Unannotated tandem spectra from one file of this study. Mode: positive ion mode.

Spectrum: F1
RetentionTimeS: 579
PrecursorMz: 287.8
ions:
  240.8: 100
  269.0: 51
  270.1: 29
  227.0: 14
  271.1: 12
  218.9: 9
  228.2: 5
  173.9: 3
  216.1: 3
  156.0: 3

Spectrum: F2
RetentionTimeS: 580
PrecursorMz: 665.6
ions:
  523.2: 100
  647.3: 95
  605.3: 82
  619.3: 49
  648.2: 38
  590.1: 30
  550.4: 26
  524.3: 25
  538.2: 24
  606.2: 22

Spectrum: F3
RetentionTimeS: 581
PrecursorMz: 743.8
ions:
  425.3: 100
  319.2: 94
  625.4: 82
  543.4: 72
  401.2: 63
  624.5: 12
  519.3: 10
  725.3: 9
  424.3: 6
  542.5: 6

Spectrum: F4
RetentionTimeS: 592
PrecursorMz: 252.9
ions:
  185.0: 100
  235.0: 79
  201.0: 46
  208.0: 45
  83.9: 37
  192.9: 34
  119.0: 25
  148.8: 23
  234.0: 22
  236.0: 15

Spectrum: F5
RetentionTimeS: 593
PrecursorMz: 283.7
ions:
  192.7: 100
  273.8: 53
  192.0: 23
  265.0: 18
  274.6: 11
  266.0: 11
  218.8: 9
  193.5: 9
  165.9: 9
  151.0: 4

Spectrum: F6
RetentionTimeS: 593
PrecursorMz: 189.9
ions:
  171.0: 100
  130.0: 37
  171.9: 19
  59.9: 17
  128.9: 17
  144.0: 11
  142.9: 10
  158.0: 8
  172.9: 5
  147.0: 4

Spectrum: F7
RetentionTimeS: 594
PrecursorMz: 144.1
ions:
  83.8: 100
  84.8: 50
  112.0: 38
  101.9: 36
  127.0: 30
  125.9: 22
  60.0: 15
  86.0: 12
  100.1: 9
  100.8: 5

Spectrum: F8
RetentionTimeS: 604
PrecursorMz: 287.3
ions:
  269.0: 100
  268.1: 50
  240.9: 42
  227.0: 25
  270.1: 23
  115.9: 21
  271.0: 18
  189.0: 16
  251.0: 14
  215.1: 14

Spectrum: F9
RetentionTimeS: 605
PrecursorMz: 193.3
ions:
  174.0: 100
  174.9: 28
  183.2: 25
  164.0: 17
  162.1: 12
  150.0: 9
  184.0: 8
  122.9: 7
  176.0: 6
  166.0: 6

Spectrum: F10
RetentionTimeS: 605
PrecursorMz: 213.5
ions:
  195.0: 100
  151.9: 23
  195.9: 18
  192.0: 11
  194.1: 6
  115.9: 3
  197.0: 3
  184.0: 3
  83.8: 3
  167.0: 3

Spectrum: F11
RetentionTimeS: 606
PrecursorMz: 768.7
ions:
  751.4: 100
  568.4: 91
  650.3: 87
  651.3: 57
  750.4: 56
  668.4: 38
  752.4: 29
  667.4: 24
  569.3: 24
  733.4: 21

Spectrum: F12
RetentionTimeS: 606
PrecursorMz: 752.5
ions:
  733.4: 100
  568.3: 44
  734.3: 43
  651.3: 40
  650.3: 27
  668.3: 18
  569.4: 11
  652.4: 10
  723.4: 8
  667.4: 8

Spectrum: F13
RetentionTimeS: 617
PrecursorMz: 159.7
ions:
  112.8: 100
  114.9: 31
  116.9: 13
  98.8: 11
  113.9: 8
  140.9: 6
  131.9: 5
  99.8: 5
  74.9: 3
  115.9: 3

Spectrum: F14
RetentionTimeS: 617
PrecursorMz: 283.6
ions:
  192.4: 100
  273.8: 74
  193.1: 58
  265.0: 27
  166.0: 18
  266.1: 10
  218.9: 10
  274.6: 5
  247.0: 4
  150.9: 4

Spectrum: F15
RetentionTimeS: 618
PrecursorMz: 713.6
ions:
  595.3: 100
  385.2: 86
  319.2: 81
  395.2: 79
  513.3: 67
  303.2: 54
  401.2: 53
  596.4: 27
  695.4: 18
  694.3: 16

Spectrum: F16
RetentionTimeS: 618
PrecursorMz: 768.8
ions:
  751.4: 100
  650.3: 99
  568.3: 84
  651.3: 57
  750.5: 51
  668.4: 39
  752.5: 31
  667.5: 28
  569.4: 25
  733.4: 22

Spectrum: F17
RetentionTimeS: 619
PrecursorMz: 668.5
ions:
  568.4: 100
  650.3: 44
  649.4: 28
  567.3: 24
  569.3: 24
  651.4: 10
  467.4: 8
  468.1: 5
  566.3: 3
  439.0: 3

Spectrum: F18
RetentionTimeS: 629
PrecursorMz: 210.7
ions:
  192.0: 100
  109.9: 75
  192.9: 16
  183.0: 11
  182.1: 7
  97.9: 5
  166.0: 5
  149.9: 4
  140.0: 4
  124.0: 4

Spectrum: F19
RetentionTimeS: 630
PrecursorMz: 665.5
ions:
  605.2: 100
  523.1: 98
  647.3: 76
  619.3: 49
  648.3: 38
  606.3: 33
  590.3: 29
  550.3: 26
  524.1: 25
  493.3: 20

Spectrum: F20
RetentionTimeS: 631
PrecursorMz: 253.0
ions:
  195.0: 100
  194.0: 96
  237.1: 94
  185.0: 33
  235.0: 26
  208.0: 17
  83.9: 12
  201.0: 12
  192.9: 10
  148.9: 10

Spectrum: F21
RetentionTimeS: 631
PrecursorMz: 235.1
ions:
  217.0: 100
  190.1: 36
  191.3: 32
  217.9: 30
  207.0: 24
  206.2: 11
  216.2: 10
  193.0: 9
  218.9: 9
  189.1: 9

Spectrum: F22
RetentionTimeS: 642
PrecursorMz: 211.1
ions:
  192.0: 100
  109.9: 77
  193.0: 24
  183.0: 19
  182.0: 8
  166.0: 6
  110.9: 6
  194.0: 5
  98.0: 5
  150.0: 5

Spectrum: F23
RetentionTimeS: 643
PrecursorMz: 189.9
ions:
  171.0: 100
  130.0: 32
  172.0: 19
  128.9: 17
  59.9: 13
  144.0: 12
  142.9: 10
  158.0: 8
  173.0: 6
  124.9: 5

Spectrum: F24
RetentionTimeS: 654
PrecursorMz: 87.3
ions:
  69.9: 100
  68.8: 71
  62.9: 13
  58.9: 5

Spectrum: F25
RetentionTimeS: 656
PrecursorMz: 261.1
ions:
  201.0: 100
  118.0: 39
  243.0: 33
  242.1: 22
  128.9: 13
  233.0: 12
  136.0: 12
  201.9: 10
  83.9: 6
  199.9: 6

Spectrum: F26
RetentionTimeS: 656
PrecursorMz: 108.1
ions:
  78.7: 100
  97.8: 94
  95.9: 85
  95.3: 80
  88.7: 40
  79.9: 40
  91.9: 32
  104.0: 21
  102.6: 14
  96.9: 13

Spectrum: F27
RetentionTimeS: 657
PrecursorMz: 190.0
ions:
  171.0: 100
  130.0: 34
  172.0: 22
  129.0: 19
  59.9: 14
  143.0: 12
  144.0: 11
  172.9: 10
  157.9: 6
  123.9: 4

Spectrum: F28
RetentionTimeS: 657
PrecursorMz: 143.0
ions:
  111.9: 100
  83.8: 43
  86.0: 32
  102.0: 18
  85.0: 18
  125.9: 18
  60.0: 13
  74.9: 12
  87.0: 9
  99.9: 7

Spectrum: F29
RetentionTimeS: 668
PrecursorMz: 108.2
ions:
  80.9: 100
  93.1: 47
  97.9: 43
  102.3: 38
  80.1: 28
  99.5: 20
  90.9: 18
  67.9: 11
  66.9: 11
  82.0: 10

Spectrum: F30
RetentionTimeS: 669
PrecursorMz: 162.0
ions:
  143.9: 100
  59.8: 71
  102.8: 59
  142.9: 35
  132.9: 21
  129.9: 20
  101.9: 19
  89.8: 14
  114.9: 13
  115.9: 13

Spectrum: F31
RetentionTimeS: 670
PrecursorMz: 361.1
ions:
  245.0: 100
  324.9: 28
  214.0: 22
  343.1: 14
  342.1: 14
  246.1: 8
  212.9: 6
  351.2: 6
  217.0: 5
  351.9: 4

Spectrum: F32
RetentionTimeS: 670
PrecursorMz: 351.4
ions:
  319.3: 100
  342.4: 84
  320.2: 83
  333.1: 36
  343.6: 20
  322.2: 17
  180.0: 15
  129.0: 14
  339.3: 14
  305.1: 10

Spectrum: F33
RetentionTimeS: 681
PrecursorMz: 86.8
ions:
  68.8: 100
  69.9: 31
  67.9: 17
  54.8: 3
  55.9: 3

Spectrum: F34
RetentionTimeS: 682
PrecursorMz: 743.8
ions:
  425.2: 100
  319.2: 93
  625.3: 88
  401.2: 63
  543.4: 60
  519.3: 21
  626.4: 18
  320.2: 15
  426.2: 13
  544.4: 13

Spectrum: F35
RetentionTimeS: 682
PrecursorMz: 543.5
ions:
  425.2: 100
  343.2: 63
  201.0: 27
  423.5: 8
  341.4: 7
  342.2: 5
  183.1: 4
  319.2: 3
  219.1: 3
  164.9: 3

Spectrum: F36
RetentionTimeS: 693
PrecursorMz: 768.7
ions:
  650.3: 100
  751.4: 97
  568.4: 92
  750.5: 56
  651.4: 46
  668.3: 39
  752.4: 27
  667.4: 25
  569.4: 24
  733.4: 21

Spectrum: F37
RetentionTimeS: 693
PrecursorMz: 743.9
ions:
  319.2: 100
  425.2: 91
  625.4: 78
  543.4: 63
  401.2: 61
  426.3: 21
  626.4: 20
  519.3: 20
  544.5: 18
  320.2: 15

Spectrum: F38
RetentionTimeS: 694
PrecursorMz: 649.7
ions:
  631.3: 100
  507.2: 76
  589.3: 51
  603.4: 47
  632.4: 33
  489.2: 23
  574.3: 22
  325.1: 20
  477.2: 20
  590.3: 18

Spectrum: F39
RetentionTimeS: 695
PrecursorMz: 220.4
ions:
  201.0: 100
  80.0: 36
  202.0: 30
  108.9: 24
  84.9: 14
  99.9: 11
  176.1: 11
  166.1: 10
  122.2: 10
  129.1: 9

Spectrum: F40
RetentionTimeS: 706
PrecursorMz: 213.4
ions:
  195.0: 100
  151.9: 26
  191.9: 25
  196.0: 19
  194.0: 15
  192.5: 11
  197.0: 5
  184.1: 5
  115.9: 4
  167.0: 4

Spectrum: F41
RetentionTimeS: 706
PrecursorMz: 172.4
ions:
  152.9: 100
  154.0: 93
  163.3: 41
  84.9: 37
  158.4: 35
  154.9: 32
  126.9: 29
  125.9: 29
  125.0: 26
  130.0: 21

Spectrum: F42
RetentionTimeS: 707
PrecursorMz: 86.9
ions:
  68.8: 100
  69.9: 36
  67.9: 16

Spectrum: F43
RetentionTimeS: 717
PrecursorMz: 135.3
ions:
  118.9: 100
  123.8: 37
  106.9: 23
  88.9: 17
  87.9: 15
  85.9: 14
  106.0: 14
  132.8: 13
  122.4: 12
  113.8: 11

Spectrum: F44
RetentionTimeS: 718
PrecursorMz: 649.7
ions:
  631.2: 100
  507.2: 70
  589.3: 50
  603.3: 47
  632.3: 36
  325.1: 21
  489.2: 20
  574.3: 20
  477.2: 18
  522.1: 17

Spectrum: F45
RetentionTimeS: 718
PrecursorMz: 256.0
ions:
  238.0: 100
  195.0: 94
  196.0: 86
  239.1: 25
  194.1: 15
  197.1: 15
  122.9: 14
  237.1: 12
  221.1: 6
  213.0: 5

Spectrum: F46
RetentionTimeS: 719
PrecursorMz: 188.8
ions:
  171.0: 100
  123.9: 83
  130.0: 26
  146.0: 26
  169.8: 23
  129.0: 14
  143.9: 14
  172.0: 13
  167.5: 12
  59.8: 10

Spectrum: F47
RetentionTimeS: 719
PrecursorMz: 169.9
ions:
  141.9: 100
  151.9: 96
  98.8: 30
  111.8: 28
  140.0: 25
  143.0: 23
  96.0: 20
  153.0: 18
  100.1: 18
  114.1: 16

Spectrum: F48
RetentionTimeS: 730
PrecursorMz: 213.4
ions:
  195.0: 100
  151.9: 22
  195.9: 17
  194.0: 12
  191.9: 10
  184.0: 4
  167.0: 4
  166.0: 3
  83.8: 3
  115.9: 3

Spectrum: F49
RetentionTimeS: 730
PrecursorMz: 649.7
ions:
  631.3: 100
  507.2: 70
  589.3: 50
  603.3: 44
  632.3: 31
  574.3: 23
  477.2: 20
  489.2: 20
  325.0: 19
  604.3: 17

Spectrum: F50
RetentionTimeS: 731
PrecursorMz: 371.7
ions:
  254.1: 100
  118.0: 24
  255.1: 23
  192.0: 5
  353.1: 5
  319.2: 4
  354.1: 3
  281.1: 3
  119.0: 2
  190.9: 2

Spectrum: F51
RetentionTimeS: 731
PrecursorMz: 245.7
ions:
  181.0: 100
  228.0: 83
  227.0: 70
  217.0: 64
  155.9: 39
  119.9: 38
  199.9: 35
  185.0: 29
  229.1: 27
  129.0: 25

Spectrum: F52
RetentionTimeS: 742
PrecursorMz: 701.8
ions:
  519.3: 100
  319.2: 25
  383.2: 21
  583.4: 21
  401.2: 16
  501.4: 15
  582.4: 13
  520.3: 13
  385.2: 9
  386.3: 8

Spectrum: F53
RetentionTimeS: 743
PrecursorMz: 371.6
ions:
  254.1: 100
  118.0: 24
  255.1: 21
  192.0: 6
  353.1: 4
  354.1: 3
  352.1: 3
  280.9: 3
  119.0: 2

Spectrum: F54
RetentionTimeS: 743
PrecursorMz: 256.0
ions:
  195.0: 100
  196.0: 98
  238.0: 91
  239.0: 26
  197.0: 18
  237.1: 17
  194.1: 14
  122.9: 11
  213.1: 7
  221.1: 6

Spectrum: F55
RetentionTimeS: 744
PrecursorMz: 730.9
ions:
  611.3: 100
  319.3: 99
  411.2: 74
  529.4: 71
  519.3: 55
  401.3: 53
  612.4: 27
  412.2: 19
  320.3: 15
  530.4: 14

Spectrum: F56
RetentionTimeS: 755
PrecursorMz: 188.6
ions:
  170.9: 100
  123.9: 99
  169.9: 30
  129.9: 26
  145.9: 22
  144.0: 15
  129.0: 13
  172.0: 12
  167.5: 12
  59.9: 11

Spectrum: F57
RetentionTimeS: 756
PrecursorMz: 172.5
ions:
  153.9: 100
  155.0: 82
  126.9: 59
  125.9: 27
  130.1: 27
  144.0: 24
  129.0: 22
  160.0: 18
  158.4: 17
  162.8: 16

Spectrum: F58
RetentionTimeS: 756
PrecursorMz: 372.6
ions:
  254.1: 100
  118.0: 22
  255.1: 13
  192.0: 8
  355.2: 5
  319.2: 2
  256.1: 2

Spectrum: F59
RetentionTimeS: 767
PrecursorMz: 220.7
ions:
  176.0: 100
  116.9: 65
  132.9: 35
  203.0: 30
  177.0: 20
  202.0: 18
  175.0: 14
  104.0: 12
  160.8: 10
  199.9: 8

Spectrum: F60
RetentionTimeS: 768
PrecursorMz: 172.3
ions:
  152.9: 100
  153.9: 45
  154.9: 14
  126.9: 12
  159.8: 11
  125.0: 9
  125.9: 8
  84.9: 7
  143.9: 7
  129.9: 6

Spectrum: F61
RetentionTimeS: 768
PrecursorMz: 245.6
ions:
  227.0: 100
  181.0: 73
  228.1: 53
  217.0: 43
  185.0: 40
  155.9: 29
  200.0: 23
  119.9: 20
  129.1: 18
  226.0: 17

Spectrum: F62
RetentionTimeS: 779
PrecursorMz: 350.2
ions:
  289.9: 100
  332.0: 85
  230.0: 34
  331.1: 26
  333.0: 19
  289.0: 17
  259.8: 13
  306.1: 12
  314.2: 10
  205.1: 9

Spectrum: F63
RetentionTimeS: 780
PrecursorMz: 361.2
ions:
  245.0: 100
  324.9: 50
  213.9: 24
  343.1: 19
  342.1: 17
  246.1: 9
  351.2: 7
  212.9: 7
  230.0: 5
  217.0: 5

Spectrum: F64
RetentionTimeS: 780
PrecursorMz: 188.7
ions:
  171.0: 100
  123.9: 95
  169.9: 26
  130.0: 24
  146.0: 19
  172.0: 13
  144.0: 13
  128.9: 12
  167.5: 10
  59.8: 9

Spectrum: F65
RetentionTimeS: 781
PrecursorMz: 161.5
ions:
  152.6: 100
  158.2: 13
  148.0: 12
  151.7: 10
  145.2: 2

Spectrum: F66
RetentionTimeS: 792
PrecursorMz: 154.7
ions:
  135.9: 100
  94.9: 79
  137.8: 74
  59.9: 52
  126.8: 22
  136.9: 19
  125.9: 18
  145.5: 11
  109.9: 11
  132.9: 10

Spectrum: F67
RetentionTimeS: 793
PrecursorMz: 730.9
ions:
  611.4: 100
  319.2: 93
  411.2: 82
  529.4: 67
  519.3: 59
  401.2: 58
  612.3: 32
  412.3: 21
  530.4: 17
  520.3: 16

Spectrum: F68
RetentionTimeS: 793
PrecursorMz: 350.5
ions:
  289.9: 100
  332.1: 32
  230.0: 16
  259.9: 13
  169.9: 10
  333.1: 10
  331.1: 8
  254.0: 7
  306.1: 6
  271.9: 6

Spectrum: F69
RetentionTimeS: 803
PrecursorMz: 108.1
ions:
  80.9: 100
  95.3: 94
  98.4: 65
  79.9: 55
  78.9: 44
  96.4: 37
  97.9: 33
  88.9: 32
  102.4: 32
  93.3: 30

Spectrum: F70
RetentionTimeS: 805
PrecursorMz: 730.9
ions:
  611.3: 100
  319.2: 89
  411.3: 78
  529.4: 66
  519.3: 59
  401.2: 56
  612.4: 23
  412.3: 19
  530.4: 15
  520.3: 13

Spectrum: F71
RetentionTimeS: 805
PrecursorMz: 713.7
ions:
  595.4: 100
  395.2: 88
  319.2: 81
  385.2: 80
  513.4: 62
  401.2: 55
  303.2: 38
  596.4: 32
  695.3: 25
  396.3: 21

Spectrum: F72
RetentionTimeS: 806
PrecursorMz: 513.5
ions:
  395.3: 100
  313.3: 60
  200.9: 25
  396.2: 22
  185.1: 10
  314.4: 9
  319.1: 8
  411.3: 7
  296.2: 5
  168.0: 5

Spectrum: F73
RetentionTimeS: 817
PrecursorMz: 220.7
ions:
  175.9: 100
  116.9: 58
  202.9: 37
  132.8: 36
  202.0: 18
  177.0: 17
  175.0: 12
  160.8: 10
  200.0: 10
  103.9: 9

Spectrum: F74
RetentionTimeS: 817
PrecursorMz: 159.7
ions:
  112.9: 100
  114.9: 28
  116.9: 15
  113.9: 15
  98.8: 9
  99.8: 7
  131.9: 6
  140.9: 5
  115.9: 4
  100.9: 4

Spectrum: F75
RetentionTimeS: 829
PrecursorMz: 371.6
ions:
  254.1: 100
  117.9: 23
  255.1: 10
  354.1: 2

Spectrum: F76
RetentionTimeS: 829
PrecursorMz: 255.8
ions:
  195.1: 100
  238.1: 97
  196.0: 94
  122.9: 20
  239.0: 19
  194.1: 14
  237.0: 12
  197.0: 11
  213.0: 6
  221.1: 6

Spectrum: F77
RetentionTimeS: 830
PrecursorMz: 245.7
ions:
  228.1: 100
  181.0: 88
  217.0: 76
  227.0: 56
  129.0: 45
  119.9: 41
  155.8: 39
  185.0: 31
  199.9: 31
  229.1: 27

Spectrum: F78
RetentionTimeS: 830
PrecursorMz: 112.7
ions:
  99.8: 100
  108.8: 46
  100.6: 21
  90.8: 10
  109.6: 9
  94.8: 6
  91.6: 4

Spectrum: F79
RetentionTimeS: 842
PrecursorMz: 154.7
ions:
  135.9: 100
  137.9: 79
  94.8: 77
  59.8: 35
  126.9: 20
  125.9: 14
  136.8: 14
  111.8: 14
  144.8: 8
  145.7: 7

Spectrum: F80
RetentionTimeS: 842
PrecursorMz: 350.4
ions:
  289.9: 100
  332.1: 47
  333.1: 23
  229.9: 18
  331.1: 18
  170.0: 17
  260.0: 16
  303.2: 14
  306.1: 11
  305.1: 10

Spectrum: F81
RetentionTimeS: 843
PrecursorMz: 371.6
ions:
  254.1: 100
  117.9: 23
  255.1: 11
  281.0: 5
  191.0: 4
  192.1: 3
  353.1: 2

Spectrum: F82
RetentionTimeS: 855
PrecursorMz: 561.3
ions:
  319.2: 100
  443.2: 77
  243.1: 71
  201.0: 61
  361.2: 55
  401.2: 25
  543.1: 14
  183.0: 7
  542.1: 7
  544.2: 7

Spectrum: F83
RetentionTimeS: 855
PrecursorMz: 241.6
ions:
  225.1: 100
  222.1: 23
  224.1: 16
  150.9: 16
  180.9: 15
  223.0: 14
  198.0: 6
  196.1: 5
  177.9: 4
  129.0: 4

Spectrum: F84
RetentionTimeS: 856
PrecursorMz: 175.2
ions:
  157.0: 100
  158.0: 67
  59.9: 37
  115.9: 26
  130.0: 13
  111.9: 6

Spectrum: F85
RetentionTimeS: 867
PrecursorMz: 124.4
ions:
  114.4: 100
  82.8: 22
  109.3: 18
  111.8: 13
  115.0: 13
  113.2: 12
  101.8: 12
  100.9: 12
  112.5: 10
  105.4: 8

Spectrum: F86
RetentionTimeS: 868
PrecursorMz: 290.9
ions:
  200.0: 100
  281.0: 20
  272.0: 11
  273.1: 8
  175.0: 7
  230.9: 4
  219.1: 4
  200.5: 3
  220.2: 2

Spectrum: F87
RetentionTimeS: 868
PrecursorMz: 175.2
ions:
  156.9: 100
  157.9: 87
  59.9: 51
  116.1: 37
  130.0: 21
  153.4: 17
  71.9: 7

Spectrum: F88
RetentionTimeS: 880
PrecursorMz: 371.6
ions:
  254.1: 100
  117.9: 22
  255.1: 11
  281.0: 3
  353.2: 3
  192.0: 3
  354.2: 2
  191.0: 2

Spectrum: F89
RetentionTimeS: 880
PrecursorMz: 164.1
ions:
  145.9: 100
  142.9: 80
  151.7: 65
  119.9: 21
  121.9: 18
  144.9: 16
  146.9: 16
  120.9: 10
  152.5: 8
  60.8: 7

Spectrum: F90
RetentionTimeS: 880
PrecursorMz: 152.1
ions:
  109.8: 100
  139.3: 79
  133.9: 38
  127.8: 30
  110.8: 27
  134.8: 25
  130.4: 24
  133.0: 23
  140.1: 19
  80.8: 12

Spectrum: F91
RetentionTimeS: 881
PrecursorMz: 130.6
ions:
  118.8: 100
  121.3: 62
  109.8: 25
  127.8: 24
  130.3: 13
  119.4: 8
  112.5: 7
  100.8: 6
  118.3: 5
  122.0: 5

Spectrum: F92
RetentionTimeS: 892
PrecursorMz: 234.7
ions:
  166.0: 100
  207.1: 60
  162.0: 55
  109.9: 40
  118.0: 24
  190.0: 19
  217.0: 17
  137.9: 11
  69.9: 7
  190.9: 4

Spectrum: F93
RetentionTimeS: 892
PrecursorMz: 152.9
ions:
  110.9: 100
  134.9: 96
  133.9: 93
  109.8: 31
  105.9: 26
  128.8: 26
  112.0: 14
  140.2: 13
  142.9: 9
  108.9: 9

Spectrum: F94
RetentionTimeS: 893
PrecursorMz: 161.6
ions:
  59.9: 100
  143.9: 91
  102.8: 86
  142.9: 85
  132.9: 52
  130.0: 46
  101.9: 32
  114.9: 30
  89.8: 27
  151.4: 21

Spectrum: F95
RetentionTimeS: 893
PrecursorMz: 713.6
ions:
  595.3: 100
  385.2: 87
  319.2: 76
  395.2: 72
  513.4: 60
  303.2: 57
  401.2: 40
  695.4: 23
  596.3: 20
  386.2: 18

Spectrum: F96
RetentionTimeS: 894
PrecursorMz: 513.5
ions:
  395.2: 100
  313.3: 82
  201.1: 29
  411.3: 18
  185.1: 15
  396.4: 14
  329.4: 14
  395.9: 13
  319.1: 10
  412.3: 10

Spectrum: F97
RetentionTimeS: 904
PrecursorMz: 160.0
ions:
  112.9: 100
  114.9: 27
  116.9: 15
  113.9: 10
  98.8: 10
  99.8: 6
  131.9: 6
  140.9: 4
  142.0: 3
  115.9: 3

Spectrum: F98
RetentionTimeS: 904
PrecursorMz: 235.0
ions:
  165.9: 100
  207.0: 62
  162.0: 54
  109.9: 39
  117.9: 29
  217.0: 21
  190.0: 20
  137.9: 13
  69.8: 7
  218.1: 6

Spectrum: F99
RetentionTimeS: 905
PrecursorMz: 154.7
ions:
  137.9: 100
  135.9: 95
  94.8: 53
  59.9: 29
  137.0: 25
  143.4: 24
  145.4: 24
  125.9: 22
  127.0: 22
  111.9: 18

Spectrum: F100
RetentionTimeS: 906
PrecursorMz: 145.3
ions:
  136.4: 100
  130.4: 32
  137.0: 29
  109.5: 28
  132.6: 27
  124.4: 22
  72.9: 20
  139.5: 16
  131.9: 14
  138.9: 14

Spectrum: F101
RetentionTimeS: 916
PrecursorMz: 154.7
ions:
  135.9: 100
  138.0: 96
  94.9: 60
  59.8: 37
  127.0: 23
  136.9: 21
  126.0: 19
  142.7: 18
  111.9: 14
  109.9: 13

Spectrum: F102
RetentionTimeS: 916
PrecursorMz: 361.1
ions:
  245.0: 100
  325.0: 25
  342.1: 20
  213.9: 17
  343.1: 13
  246.0: 8
  351.2: 7
  213.0: 6
  344.0: 4
  319.2: 4

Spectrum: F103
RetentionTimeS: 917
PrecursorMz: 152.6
ions:
  134.9: 100
  110.8: 85
  134.0: 78
  128.8: 34
  139.9: 30
  109.8: 25
  105.9: 22
  130.7: 12
  140.4: 12
  142.6: 11

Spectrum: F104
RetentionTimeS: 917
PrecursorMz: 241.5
ions:
  225.1: 100
  222.1: 24
  224.1: 17
  223.0: 16
  150.9: 15
  180.8: 14
  198.0: 6
  129.0: 5
  196.0: 5
  111.9: 4

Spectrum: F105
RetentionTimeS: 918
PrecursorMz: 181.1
ions:
  120.9: 100
  152.0: 33
  134.0: 17
  163.0: 15
  164.1: 14
  165.1: 8
  70.0: 7
  135.8: 5
  143.9: 4
  151.0: 4

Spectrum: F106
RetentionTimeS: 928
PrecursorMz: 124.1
ions:
  114.1: 100
  95.0: 25
  81.8: 25
  111.3: 24
  105.9: 15
  112.4: 15
  80.9: 12
  121.8: 11
  118.2: 11
  82.9: 10

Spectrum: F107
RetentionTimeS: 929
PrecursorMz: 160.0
ions:
  112.9: 100
  114.9: 24
  116.8: 14
  113.9: 12
  98.8: 9
  99.9: 6
  141.0: 6
  132.0: 5
  142.0: 5
  59.9: 4

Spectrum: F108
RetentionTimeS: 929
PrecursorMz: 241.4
ions:
  225.1: 100
  222.1: 32
  224.1: 18
  223.0: 16
  150.9: 16
  180.9: 14
  198.0: 7
  196.0: 5
  129.1: 5
  212.1: 4

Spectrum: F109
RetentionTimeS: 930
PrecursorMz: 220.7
ions:
  176.0: 100
  116.9: 56
  203.0: 44
  132.9: 30
  175.0: 23
  177.0: 20
  202.0: 20
  200.0: 20
  161.0: 14
  104.0: 8

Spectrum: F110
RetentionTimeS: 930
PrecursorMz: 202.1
ions:
  183.9: 100
  174.1: 68
  185.0: 37
  159.9: 26
  148.0: 20
  173.5: 15
  134.1: 13
  159.3: 13
  157.0: 13
  91.0: 9

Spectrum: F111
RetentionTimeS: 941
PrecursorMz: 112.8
ions:
  99.9: 100
  108.9: 56
  100.6: 20
  90.9: 12
  94.9: 10
  83.8: 6
  109.8: 3
  91.4: 3

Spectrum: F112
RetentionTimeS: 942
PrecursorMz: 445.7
ions:
  398.7: 100
  427.2: 84
  428.1: 71
  426.2: 56
  264.9: 21
  330.1: 17
  338.8: 17
  429.1: 16
  348.1: 15
  436.0: 13

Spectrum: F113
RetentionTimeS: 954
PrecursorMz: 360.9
ions:
  245.0: 100
  324.9: 35
  342.1: 19
  214.0: 17
  343.0: 15
  351.1: 10
  246.1: 10
  213.0: 6
  229.1: 5
  243.0: 4

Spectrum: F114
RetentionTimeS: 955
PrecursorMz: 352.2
ions:
  333.1: 100
  334.1: 78
  319.2: 52
  292.0: 38
  320.2: 38
  335.1: 36
  308.1: 35
  254.0: 32
  291.0: 32
  118.0: 29

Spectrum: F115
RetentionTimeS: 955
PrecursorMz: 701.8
ions:
  519.3: 100
  520.4: 28
  319.2: 24
  383.2: 20
  583.4: 17
  401.2: 15
  582.4: 14
  501.4: 14
  303.3: 8
  386.2: 8

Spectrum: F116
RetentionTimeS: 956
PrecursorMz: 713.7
ions:
  595.4: 100
  385.2: 89
  395.2: 79
  319.2: 63
  513.4: 60
  303.2: 56
  401.2: 33
  596.4: 25
  386.2: 20
  695.5: 19

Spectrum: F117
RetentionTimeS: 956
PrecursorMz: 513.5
ions:
  395.3: 100
  313.3: 66
  201.1: 19
  411.3: 12
  185.2: 11
  396.4: 11
  329.5: 10
  494.7: 8
  165.1: 8
  495.4: 6

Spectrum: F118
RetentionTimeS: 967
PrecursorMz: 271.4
ions:
  253.1: 100
  225.0: 86
  252.1: 45
  211.1: 37
  254.1: 28
  239.0: 9
  212.1: 8
  210.1: 8
  257.0: 8
  255.1: 6

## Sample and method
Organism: Streptomyces coelicolor
Acquired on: LTQ FT
Preparation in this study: nanoDESI-MS directly from colonies on agar; polar and non-polar extraction solvents; LTQ FT instrument.
Study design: Streptomyces coelicolor colonies on agar were analysed by nanoDESI-MS to test the effect of an actinobacterial signaling metabolite (HYM) compared with untreated controls. Colonies were sampled over several days in polar and non-polar modes.
Method: nanoDESI-MS polar
Treatment: untreated control
Material: colony on agar
Time: day 3
Project: Streptomyces coelicolor vs. bacterial signaling molecules
